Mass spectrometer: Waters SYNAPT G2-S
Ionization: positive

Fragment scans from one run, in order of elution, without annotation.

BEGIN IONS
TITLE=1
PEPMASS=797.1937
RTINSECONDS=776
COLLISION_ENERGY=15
797.186 100
790.395 24
789.856 13
788.780 11
782.639 14
780.629 12
776.450 13
768.250 21
764.526 16
757.960 25
736.875 32
735.373 11
717.195 16
715.967 11
704.984 19
696.352 20
690.524 20
668.145 18
572.112 23
506.102 12
506.090 15
443.074 12
443.062 29
377.058 29
362.047 14
317.026 13
174.133 15
152.034 16
END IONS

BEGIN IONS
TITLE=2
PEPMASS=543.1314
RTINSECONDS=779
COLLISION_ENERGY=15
543.131 100
539.900 4
538.638 1
527.281 1
527.089 2
525.142 3
503.891 2
479.764 1
452.058 2
434.366 3
421.161 2
415.223 1
390.708 2
350.007 1
344.153 2
334.234 2
329.106 1
305.969 2
240.084 4
223.118 2
223.113 1
178.133 2
162.054 1
140.112 1
136.064 3
129.104 3
127.040 2
109.032 3
END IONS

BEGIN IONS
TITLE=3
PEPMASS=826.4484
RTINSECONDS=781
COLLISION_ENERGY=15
826.443 52
821.712 38
821.423 42
821.035 48
818.198 52
814.664 36
810.709 40
806.815 36
803.198 37
791.872 40
783.065 36
776.401 37
766.338 41
766.217 46
765.098 36
755.177 41
749.648 62
745.129 35
700.639 60
694.789 35
681.866 41
592.283 46
384.097 37
254.281 77
219.126 34
129.103 55
120.081 100
110.072 98
END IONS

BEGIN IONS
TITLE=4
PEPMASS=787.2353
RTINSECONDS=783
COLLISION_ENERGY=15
787.236 100
783.858 1
782.370 1
771.351 1
771.229 1
770.235 1
770.080 1
769.236 1
769.216 1
757.659 1
753.410 1
741.396 1
714.429 1
712.289 1
710.338 1
694.110 1
689.960 1
686.188 2
652.011 1
641.755 1
567.699 1
566.150 2
562.754 1
540.938 1
288.197 1
226.117 1
184.074 1
167.125 1
END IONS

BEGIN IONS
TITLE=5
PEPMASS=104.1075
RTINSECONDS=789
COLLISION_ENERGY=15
104.049 100
END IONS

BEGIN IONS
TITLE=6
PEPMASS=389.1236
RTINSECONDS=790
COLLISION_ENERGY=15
330.946 3
256.141 2
244.043 3
225.124 6
225.118 2
207.060 2
206.056 100
184.074 7
180.101 2
149.023 2
148.986 2
147.984 2
147.193 2
146.982 95
104.107 39
END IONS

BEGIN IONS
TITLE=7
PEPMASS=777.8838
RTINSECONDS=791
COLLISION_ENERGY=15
773.583 61
769.530 75
756.576 50
668.901 44
343.140 52
338.109 52
295.184 45
263.155 49
253.965 61
239.773 46
227.069 52
223.253 56
187.869 49
163.129 100
161.916 55
152.849 92
152.818 65
146.184 56
144.066 76
143.984 44
143.165 51
136.061 46
133.061 62
130.051 47
111.966 57
105.049 45
101.998 45
100.091 51
END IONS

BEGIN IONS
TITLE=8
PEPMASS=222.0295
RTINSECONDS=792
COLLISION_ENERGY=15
209.015 100
207.117 55
205.095 48
194.141 50
182.072 38
160.067 45
152.070 36
136.065 38
135.120 40
133.039 93
132.099 40
127.051 57
121.052 71
119.052 33
115.004 45
110.096 71
106.066 35
END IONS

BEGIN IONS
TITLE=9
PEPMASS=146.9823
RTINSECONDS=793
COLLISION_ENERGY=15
135.868 100
118.053 28
112.870 15
END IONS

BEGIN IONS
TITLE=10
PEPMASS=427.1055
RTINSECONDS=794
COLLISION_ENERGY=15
391.678 4
350.025 7
324.326 8
258.060 4
253.036 6
246.043 5
245.042 9
245.035 5
244.163 5
244.041 79
238.919 5
231.049 5
226.152 4
221.095 4
199.047 4
184.968 26
184.073 7
181.066 5
177.029 5
176.962 4
166.955 8
158.956 5
158.952 13
155.857 5
137.067 11
136.063 100
119.039 5
109.048 5
END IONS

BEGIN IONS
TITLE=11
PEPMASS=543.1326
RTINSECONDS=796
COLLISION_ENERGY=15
543.130 100
508.304 6
481.129 7
471.741 7
457.980 16
426.176 8
422.896 16
422.097 6
376.911 7
328.071 6
322.065 16
321.065 7
312.925 7
300.101 6
262.078 6
235.068 8
216.992 6
209.081 11
184.941 6
183.169 6
175.121 7
168.071 11
161.119 23
145.100 7
129.067 6
126.058 8
120.080 11
110.070 10
END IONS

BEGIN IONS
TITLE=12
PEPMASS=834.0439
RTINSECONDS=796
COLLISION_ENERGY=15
823.672 23
816.204 23
814.039 21
805.990 25
789.586 22
782.735 25
771.561 25
763.045 33
750.359 22
711.931 23
689.142 29
641.088 27
357.068 57
356.070 53
355.069 100
342.018 23
283.052 25
282.056 31
282.048 36
281.052 58
268.004 21
266.998 59
222.086 43
221.089 24
221.083 48
207.034 45
147.065 23
110.074 58
END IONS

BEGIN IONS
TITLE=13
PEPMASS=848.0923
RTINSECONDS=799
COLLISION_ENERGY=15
844.436 56
843.929 47
841.664 52
837.854 47
836.401 70
830.440 100
821.064 54
807.062 70
806.888 48
804.713 64
803.411 55
791.589 46
788.053 93
763.092 46
744.803 47
722.514 75
660.634 83
659.325 62
301.128 50
215.141 53
195.115 46
169.095 64
159.089 70
139.084 45
129.103 67
127.051 54
110.072 94
104.052 50
END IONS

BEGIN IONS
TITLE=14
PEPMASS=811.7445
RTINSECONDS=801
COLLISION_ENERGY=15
811.741 100
807.100 21
797.094 20
797.072 29
788.242 19
785.374 23
781.973 24
779.835 21
777.000 26
776.919 22
776.645 22
773.384 21
772.995 20
761.872 20
761.662 20
750.315 26
744.360 23
733.547 18
720.591 21
656.843 22
171.080 19
169.137 24
160.900 21
136.075 19
129.103 51
120.080 29
110.073 23
101.071 24
END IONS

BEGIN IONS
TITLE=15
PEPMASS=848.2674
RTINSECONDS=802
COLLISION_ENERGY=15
845.404 22
842.430 27
841.864 33
841.232 21
838.424 20
835.496 28
834.893 21
830.084 20
829.700 100
821.406 40
810.422 20
810.016 19
808.238 23
805.686 19
793.411 20
786.750 28
782.401 19
780.078 24
766.031 20
743.368 22
679.972 20
676.347 19
630.330 20
180.082 20
129.102 50
127.899 39
120.083 20
110.070 25
END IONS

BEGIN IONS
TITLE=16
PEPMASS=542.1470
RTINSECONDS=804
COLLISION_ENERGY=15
542.148 100
526.667 2
422.114 2
422.103 3
409.155 2
324.698 2
322.064 3
321.059 18
307.066 3
218.133 3
195.084 2
193.012 3
184.139 2
175.992 2
172.093 2
156.076 2
154.811 3
149.139 5
146.083 2
142.085 3
130.891 3
121.164 3
118.017 4
113.993 3
111.918 2
109.917 3
108.905 3
106.086 4
END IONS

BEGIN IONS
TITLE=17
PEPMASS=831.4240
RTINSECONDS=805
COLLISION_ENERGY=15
831.416 17
823.728 12
820.044 25
816.604 21
803.967 11
781.698 12
779.058 17
771.391 15
765.159 11
723.661 11
644.860 10
429.088 12
356.075 26
356.066 18
355.079 21
355.070 100
341.023 22
282.052 11
281.052 62
267.999 11
267.002 38
221.086 44
207.034 10
147.065 29
136.078 11
129.104 13
120.082 11
110.073 17
END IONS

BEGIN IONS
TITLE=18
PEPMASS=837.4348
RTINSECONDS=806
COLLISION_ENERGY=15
837.439 87
834.406 100
834.181 48
833.014 50
831.470 69
831.221 35
827.704 39
818.898 39
809.584 50
802.149 44
796.872 45
793.373 77
793.231 41
791.842 45
788.665 41
775.987 52
733.212 37
652.582 64
644.658 35
630.701 38
602.480 44
593.389 58
235.123 40
138.055 52
136.076 43
129.104 49
120.082 57
110.071 74
END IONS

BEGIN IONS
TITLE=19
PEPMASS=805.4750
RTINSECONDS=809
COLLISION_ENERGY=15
803.811 45
800.970 42
796.343 39
796.011 82
795.546 35
792.656 39
787.752 58
787.432 35
782.407 35
779.295 78
772.612 52
764.782 36
756.521 37
747.427 64
741.105 39
726.712 31
687.988 30
670.350 33
538.213 49
470.244 42
467.861 33
155.096 38
155.082 63
141.101 34
136.063 91
130.051 50
129.104 100
110.072 96
END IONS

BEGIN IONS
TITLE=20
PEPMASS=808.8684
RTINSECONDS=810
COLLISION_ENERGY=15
803.393 83
802.860 41
801.409 32
801.158 79
800.398 39
799.956 42
798.366 40
797.070 43
785.655 34
779.968 32
768.862 32
767.354 38
756.426 34
744.872 40
726.131 33
720.361 36
689.086 32
676.699 36
647.133 32
603.965 49
538.598 32
283.180 32
195.090 32
156.078 34
129.103 100
120.080 36
110.075 34
110.071 49
END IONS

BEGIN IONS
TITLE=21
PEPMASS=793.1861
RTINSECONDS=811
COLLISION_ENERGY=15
790.794 28
789.979 34
789.777 36
788.429 37
786.657 33
782.051 29
780.994 60
754.367 41
747.390 43
733.686 29
722.580 34
707.348 28
706.773 48
684.347 33
683.998 31
652.016 34
572.620 38
492.719 31
417.762 69
337.178 30
267.109 29
171.083 32
145.061 34
141.103 30
129.104 52
129.065 42
120.080 51
110.073 100
END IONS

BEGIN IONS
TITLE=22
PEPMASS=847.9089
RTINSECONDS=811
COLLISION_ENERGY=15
846.390 66
845.119 49
839.023 64
838.101 79
834.236 74
828.922 57
824.698 52
823.074 54
822.145 56
820.858 59
820.128 100
818.386 44
814.400 58
812.764 70
806.195 58
792.994 50
783.689 46
776.195 67
758.347 99
743.357 62
528.272 61
155.081 44
136.077 86
130.053 93
129.103 72
120.081 53
110.072 52
101.072 53
END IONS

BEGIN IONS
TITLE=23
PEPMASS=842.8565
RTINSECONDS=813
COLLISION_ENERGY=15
832.862 75
816.196 71
810.804 81
809.862 78
809.087 45
807.668 47
805.161 79
803.415 47
798.807 75
798.782 45
798.139 74
798.015 48
790.901 69
782.512 56
777.102 64
768.993 67
767.676 69
754.000 49
714.019 66
428.144 50
224.104 66
206.092 45
196.886 50
136.077 47
130.051 51
129.103 84
120.081 59
110.072 100
END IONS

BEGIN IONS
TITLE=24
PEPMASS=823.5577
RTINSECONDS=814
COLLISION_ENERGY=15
818.426 33
817.743 52
813.108 40
811.240 30
805.783 43
805.180 35
795.939 34
795.711 35
793.448 48
788.945 32
784.402 32
767.572 47
755.352 30
752.869 30
744.614 43
710.211 29
681.520 42
674.741 36
591.319 30
510.313 31
235.115 33
141.902 30
141.105 42
130.051 43
129.105 100
120.080 33
110.073 83
110.069 59
END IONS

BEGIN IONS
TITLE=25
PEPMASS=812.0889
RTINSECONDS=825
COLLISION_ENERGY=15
808.977 57
805.238 50
804.969 40
803.862 45
801.050 31
796.035 36
793.779 33
791.799 47
773.134 84
758.406 34
755.690 42
752.267 85
738.557 42
737.299 35
688.732 35
621.295 30
401.029 33
205.074 37
158.918 34
152.089 35
147.077 31
130.051 61
129.102 100
122.920 42
110.072 91
108.001 40
104.054 31
103.945 33
END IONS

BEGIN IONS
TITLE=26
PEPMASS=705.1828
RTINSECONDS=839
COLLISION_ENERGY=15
705.183 100
END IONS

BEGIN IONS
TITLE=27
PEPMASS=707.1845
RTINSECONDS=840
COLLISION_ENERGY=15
707.185 100
705.198 1
705.179 1
129.103 1
END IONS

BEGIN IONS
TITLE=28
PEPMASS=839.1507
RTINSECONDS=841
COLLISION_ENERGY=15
835.194 20
833.165 30
832.901 37
832.662 42
832.392 33
832.143 30
825.395 27
820.455 36
809.859 55
808.387 29
805.565 22
804.764 24
800.893 20
800.135 29
746.860 20
249.099 26
237.135 31
225.100 23
209.140 26
169.135 20
169.100 21
147.076 42
143.119 21
130.049 40
129.103 99
120.080 23
110.073 100
110.069 27
END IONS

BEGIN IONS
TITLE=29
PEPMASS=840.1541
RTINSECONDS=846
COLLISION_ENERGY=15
840.152 19
838.027 30
836.186 39
836.148 30
836.056 25
829.909 25
829.298 26
829.190 28
826.120 56
825.621 24
816.015 36
810.375 26
810.028 26
807.875 22
800.762 26
795.105 24
783.061 27
765.904 54
757.848 20
747.377 20
688.785 28
236.036 21
136.077 24
130.051 27
129.104 53
120.081 29
110.073 100
100.963 35
END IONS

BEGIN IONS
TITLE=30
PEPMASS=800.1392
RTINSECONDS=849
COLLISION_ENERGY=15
797.565 42
795.406 41
785.340 34
784.396 33
779.094 33
764.320 35
762.144 35
761.597 48
751.115 43
743.453 47
734.841 39
734.074 33
726.611 34
716.863 36
687.640 36
686.098 46
678.649 35
671.478 52
608.888 32
209.091 35
207.122 33
136.077 37
130.052 83
129.103 75
120.082 55
110.073 100
110.069 37
101.071 36
END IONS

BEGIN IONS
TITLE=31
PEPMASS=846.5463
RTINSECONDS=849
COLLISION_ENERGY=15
844.951 50
844.692 83
844.398 82
844.159 70
844.014 65
843.456 52
839.145 78
838.388 91
838.232 57
837.256 71
835.432 75
835.273 53
832.401 57
829.923 58
823.760 53
820.058 53
818.820 50
818.720 50
817.895 51
816.406 60
790.403 57
759.311 57
715.031 50
713.232 64
201.126 60
129.104 97
120.083 77
110.073 100
END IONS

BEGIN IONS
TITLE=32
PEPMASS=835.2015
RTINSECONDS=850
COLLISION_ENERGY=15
835.208 40
832.749 31
832.419 32
826.769 43
817.865 47
811.849 30
808.673 30
795.412 30
791.425 36
784.415 46
783.887 31
779.376 31
758.251 49
741.887 33
732.384 32
576.966 28
556.760 35
355.066 41
341.020 30
283.052 38
282.049 30
266.998 30
221.086 47
155.083 31
143.118 29
136.077 43
129.102 51
110.072 100
END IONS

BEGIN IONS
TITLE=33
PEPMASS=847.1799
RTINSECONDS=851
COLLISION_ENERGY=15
847.183 61
842.463 77
841.908 99
836.330 75
834.825 43
830.624 68
822.213 61
819.959 57
802.727 61
800.401 67
790.674 100
785.370 95
779.587 96
765.189 62
755.624 93
691.501 46
302.282 55
279.887 66
206.231 46
186.827 55
139.838 75
136.077 52
136.024 42
129.102 95
115.955 54
110.072 68
102.955 45
101.901 54
END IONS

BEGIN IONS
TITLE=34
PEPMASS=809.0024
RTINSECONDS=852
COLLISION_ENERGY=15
806.441 45
801.277 44
798.525 33
789.643 33
787.040 35
785.157 23
775.499 23
774.387 24
767.691 30
757.356 27
744.515 26
735.480 26
705.654 30
699.724 23
690.206 27
689.944 24
689.220 32
689.202 41
679.298 26
237.136 26
197.129 26
155.084 29
141.104 23
130.052 25
129.106 29
129.102 91
120.083 29
110.073 100
END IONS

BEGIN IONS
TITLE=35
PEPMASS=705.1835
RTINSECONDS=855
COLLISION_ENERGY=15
705.184 100
129.103 1
121.013 1
END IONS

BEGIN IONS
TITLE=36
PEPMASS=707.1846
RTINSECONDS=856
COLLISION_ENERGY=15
707.185 100
705.189 1
703.026 1
700.344 1
692.746 1
687.394 1
687.370 1
686.144 2
679.367 1
678.599 1
666.341 1
658.760 1
653.419 1
635.341 1
633.333 2
627.277 1
608.795 2
500.758 1
463.556 1
346.167 1
314.958 1
313.184 1
187.143 1
185.096 1
168.104 1
129.103 2
120.082 2
110.071 2
END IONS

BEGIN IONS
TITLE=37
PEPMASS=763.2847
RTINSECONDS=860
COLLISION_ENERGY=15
756.927 55
731.547 61
713.605 46
689.209 44
688.186 43
522.615 39
398.883 66
336.918 65
313.050 41
295.030 42
294.865 40
246.995 46
243.945 47
197.109 46
194.824 43
185.201 50
178.972 48
172.901 42
170.796 61
149.128 57
149.086 74
142.835 55
136.077 73
129.103 97
122.044 51
120.079 60
110.072 100
105.059 45
END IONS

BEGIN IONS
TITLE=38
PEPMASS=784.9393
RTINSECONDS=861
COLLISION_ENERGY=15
780.721 79
771.667 36
761.674 58
758.909 100
756.133 48
755.441 40
755.380 41
734.899 37
731.209 42
719.921 50
707.137 38
656.037 36
654.940 51
636.703 53
636.363 38
584.309 52
577.495 36
455.233 61
226.121 36
183.113 57
169.134 42
136.075 45
136.060 45
130.051 73
129.104 83
129.100 40
120.081 85
110.074 57
END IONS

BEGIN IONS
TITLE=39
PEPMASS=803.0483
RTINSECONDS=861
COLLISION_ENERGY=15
803.041 52
801.408 39
800.404 49
795.844 56
792.419 41
791.864 72
787.646 65
786.267 44
780.427 44
775.824 58
773.786 74
769.401 46
767.887 51
765.364 39
760.820 95
756.399 60
756.121 40
732.363 39
722.349 49
681.780 41
670.330 40
665.585 39
560.125 41
543.101 65
540.298 44
136.074 48
129.103 87
110.071 100
END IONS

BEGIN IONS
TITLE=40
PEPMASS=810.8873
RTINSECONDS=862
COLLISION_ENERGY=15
808.664 32
807.696 48
805.746 33
801.466 36
799.603 32
793.975 50
793.084 90
788.881 31
783.387 35
783.371 37
781.433 48
781.104 47
777.436 36
772.879 43
766.549 39
765.374 44
761.779 37
749.576 34
735.762 43
710.888 50
612.965 31
180.220 35
159.094 34
136.074 39
129.103 66
120.081 92
110.072 100
102.056 34
END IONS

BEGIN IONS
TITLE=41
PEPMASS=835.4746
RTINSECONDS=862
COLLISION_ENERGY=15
830.644 46
829.395 44
826.892 39
822.974 43
819.509 44
815.172 42
811.983 43
810.766 49
810.248 51
806.939 38
804.404 50
804.335 77
802.611 42
801.421 41
789.597 52
780.578 39
775.129 52
768.344 41
759.883 67
741.146 45
737.092 47
630.368 40
552.647 40
283.049 45
136.077 100
129.104 82
120.082 69
110.072 92
END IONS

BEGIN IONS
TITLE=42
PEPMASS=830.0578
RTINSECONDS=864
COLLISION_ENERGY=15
828.121 45
824.512 67
821.281 45
820.266 58
818.945 100
817.444 62
817.314 52
815.804 66
812.530 60
809.336 47
809.065 63
806.894 49
805.978 60
801.205 51
795.974 45
783.671 52
778.314 49
765.240 51
760.374 92
748.814 78
385.342 58
355.067 84
341.017 45
281.051 75
221.085 86
197.093 53
129.103 73
110.071 50
END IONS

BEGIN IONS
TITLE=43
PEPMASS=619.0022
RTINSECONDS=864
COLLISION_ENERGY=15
618.999 100
613.333 7
613.312 6
605.362 14
604.990 7
604.956 7
604.674 8
598.672 7
594.077 13
584.325 10
581.323 20
569.867 7
560.308 7
557.354 9
540.626 12
532.632 8
502.242 7
469.294 9
413.771 11
410.241 7
366.337 6
279.157 9
244.130 7
244.098 8
173.129 17
115.088 7
112.089 7
102.057 12
END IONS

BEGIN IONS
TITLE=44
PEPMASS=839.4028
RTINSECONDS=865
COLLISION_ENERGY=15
839.403 53
837.880 36
836.988 51
831.571 62
829.916 35
829.052 33
826.217 36
818.072 34
815.415 50
813.052 57
812.916 35
806.422 37
805.873 40
805.727 48
784.803 49
782.368 38
775.365 44
763.642 100
763.134 33
737.385 34
703.698 34
668.817 61
226.118 33
172.108 39
141.066 48
136.079 37
129.103 59
110.071 64
END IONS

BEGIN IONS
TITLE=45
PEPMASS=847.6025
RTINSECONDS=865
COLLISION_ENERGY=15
843.316 28
843.005 37
841.584 41
841.547 50
840.921 55
837.260 43
836.527 31
836.416 31
824.142 33
820.947 37
801.842 48
800.821 28
800.035 32
796.738 31
794.886 35
788.989 37
780.013 29
773.880 28
772.729 47
770.845 100
767.031 38
750.204 34
720.880 48
611.770 30
240.131 33
129.103 59
110.072 62
101.072 33
END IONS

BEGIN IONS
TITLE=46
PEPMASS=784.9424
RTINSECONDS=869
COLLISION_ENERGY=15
782.509 40
779.389 40
776.992 42
776.391 51
766.779 32
763.385 39
760.601 33
754.860 48
748.641 33
748.289 40
745.010 37
744.429 33
736.931 34
724.813 66
713.925 49
687.880 43
636.712 34
602.164 41
582.295 33
240.131 40
167.080 37
153.067 39
152.143 34
130.050 44
129.104 99
129.100 52
120.082 37
110.072 100
END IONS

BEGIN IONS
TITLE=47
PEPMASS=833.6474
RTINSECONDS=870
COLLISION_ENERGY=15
825.084 100
824.528 50
822.459 49
821.949 53
817.530 52
812.693 47
811.668 47
801.413 59
792.273 56
791.899 60
786.102 49
764.297 49
727.877 46
675.297 46
648.330 50
355.074 66
355.063 52
281.051 86
266.998 70
240.136 51
221.085 78
207.230 57
207.034 59
136.076 47
129.106 56
129.102 98
120.081 87
110.073 78
END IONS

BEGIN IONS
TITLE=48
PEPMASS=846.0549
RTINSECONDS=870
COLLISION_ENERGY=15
844.253 48
843.896 64
843.415 48
842.631 88
842.503 48
839.415 66
838.153 54
826.370 69
826.280 66
817.140 63
813.286 62
805.801 47
803.174 47
800.231 68
773.080 47
770.080 55
765.043 66
745.223 52
668.902 41
653.859 66
602.513 46
240.133 46
228.200 73
136.077 100
129.102 85
120.082 60
110.072 62
101.074 50
END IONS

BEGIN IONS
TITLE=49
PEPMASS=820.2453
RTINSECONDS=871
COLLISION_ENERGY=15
816.415 29
806.547 33
806.393 48
804.177 56
794.325 47
787.420 58
786.572 28
782.725 32
771.054 29
770.619 35
764.962 34
757.564 30
734.400 37
724.219 36
685.635 59
672.555 32
662.113 43
659.985 32
656.037 28
387.212 36
240.137 38
185.096 29
141.102 30
136.080 60
136.075 48
129.103 100
120.084 37
110.070 50
END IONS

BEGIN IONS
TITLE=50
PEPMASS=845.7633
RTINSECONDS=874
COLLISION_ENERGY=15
844.166 100
842.862 36
842.550 37
842.351 61
841.204 35
839.810 32
837.651 45
827.983 51
826.026 36
822.824 31
803.436 58
803.294 65
802.361 41
801.190 38
794.399 31
780.659 34
777.632 41
775.165 45
771.206 34
769.554 61
761.734 34
748.468 30
730.615 41
713.266 35
159.092 34
136.077 51
129.103 81
110.072 65
END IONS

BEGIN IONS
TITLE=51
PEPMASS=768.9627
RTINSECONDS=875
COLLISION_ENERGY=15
761.342 46
755.407 54
748.453 44
745.016 69
742.709 93
732.885 45
728.378 53
726.469 42
716.721 49
714.043 100
708.903 55
697.786 91
693.616 40
692.186 42
632.930 40
600.302 61
570.343 45
562.976 45
551.884 58
257.161 40
246.912 55
221.102 48
159.094 51
136.079 75
136.075 48
129.103 92
120.082 68
110.072 100
END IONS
